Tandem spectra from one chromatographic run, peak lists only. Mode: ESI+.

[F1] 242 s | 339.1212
(55.055 3)
(67.055 3)
(71.049 3)
(79.054 3)
(81.070 5)
(83.049 5)
(89.060 3)
(93.070 8)
(95.049 3)
(95.085 8)
(97.065 3)
(99.044 3)
(99.081 4)
(107.085 3)
(109.065 4)
(123.081 3)
(125.096 4)
(127.112 3)
(131.086 3)
(133.101 3)
(135.081 3)
(137.060 3)
(137.097 4)
(145.101 3)
(149.096 5)
(153.091 8)
(163.075 3)
(179.106 3)
(278.089 3)
(279.100 4)
(281.117 5)
(303.195 4)
(307.093 4)
(309.112 3)
(321.167 3)
(339.120 100)

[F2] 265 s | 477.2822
(57.065 4)
(59.050 5)
(60.045 7)
(60.910 4)
(67.055 5)
(79.054 6)
(81.034 4)
(81.070 7)
(83.049 10)
(85.065 5)
(89.060 11)
(93.070 9)
(95.049 11)
(95.086 4)
(97.065 5)
(99.044 6)
(99.081 4)
(107.086 9)
(109.065 6)
(119.086 6)
(121.101 6)
(123.081 9)
(125.096 11)
(127.111 4)
(133.086 5)
(133.101 11)
(135.081 6)
(135.117 6)
(145.101 6)
(147.080 5)
(163.074 7)
(163.112 6)
(266.785 4)
(314.101 4)
(314.267 10)
(477.289 100)

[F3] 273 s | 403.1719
(55.055 52)
(57.054 44)
(71.050 52)
(81.070 100)
(93.070 68)
(95.086 83)
(97.102 59)
(99.044 55)
(99.081 52)
(105.034 42)
(105.070 48)
(109.101 68)
(125.096 59)
(131.085 62)
(135.082 53)
(135.177 49)
(145.102 67)
(149.096 55)
(151.039 57)
(151.075 76)
(157.101 47)
(163.039 44)
(163.074 72)
(167.072 44)
(175.112 43)
(181.050 90)
(233.076 52)
(385.238 100)

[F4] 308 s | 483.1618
(57.070 3)
(59.050 4)
(69.070 2)
(79.054 3)
(81.070 4)
(83.050 2)
(85.028 2)
(93.070 3)
(95.085 4)
(97.065 2)
(99.080 5)
(105.034 4)
(107.085 5)
(119.086 3)
(123.041 3)
(133.101 3)
(149.060 5)
(233.078 4)
(345.820 3)
(483.163 100)

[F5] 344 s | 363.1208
(69.070 2)
(72.937 5)
(81.070 5)
(90.948 2)
(93.070 5)
(95.049 2)
(95.085 3)
(105.034 32)
(105.070 2)
(107.085 5)
(109.101 4)
(113.964 100)
(114.966 5)
(115.964 2)
(121.101 4)
(123.080 2)
(131.974 49)
(133.101 2)
(135.117 2)
(145.100 2)
(149.132 2)
(154.933 2)
(163.075 44)
(172.943 9)
(190.953 9)
(193.122 2)
(211.931 26)
(212.932 2)
(229.942 4)
(257.120 5)
(259.135 25)
(260.138 6)
(277.146 6)
(341.131 10)
(345.243 2)
(363.120 50)

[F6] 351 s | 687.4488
(81.033 1)
(189.006 2)
(227.037 1)
(229.053 4)
(245.047 7)
(323.166 2)
(333.150 2)
(335.167 16)
(336.170 3)
(341.177 1)
(344.201 1)
(351.162 11)
(352.164 2)
(353.177 25)
(354.181 4)
(369.172 6)
(370.193 2)
(371.188 100)
(372.191 16)
(373.191 5)
(388.203 2)
(389.199 62)
(390.202 10)
(391.200 6)
(392.202 1)
(412.213 3)
(687.442 1)

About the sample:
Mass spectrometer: Q Exactive
Method: C18 RP-UHPLC Q Exactive positive
Run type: blank
Project: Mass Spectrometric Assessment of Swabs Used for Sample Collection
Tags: Swab, metabolomics, GNPS, feces
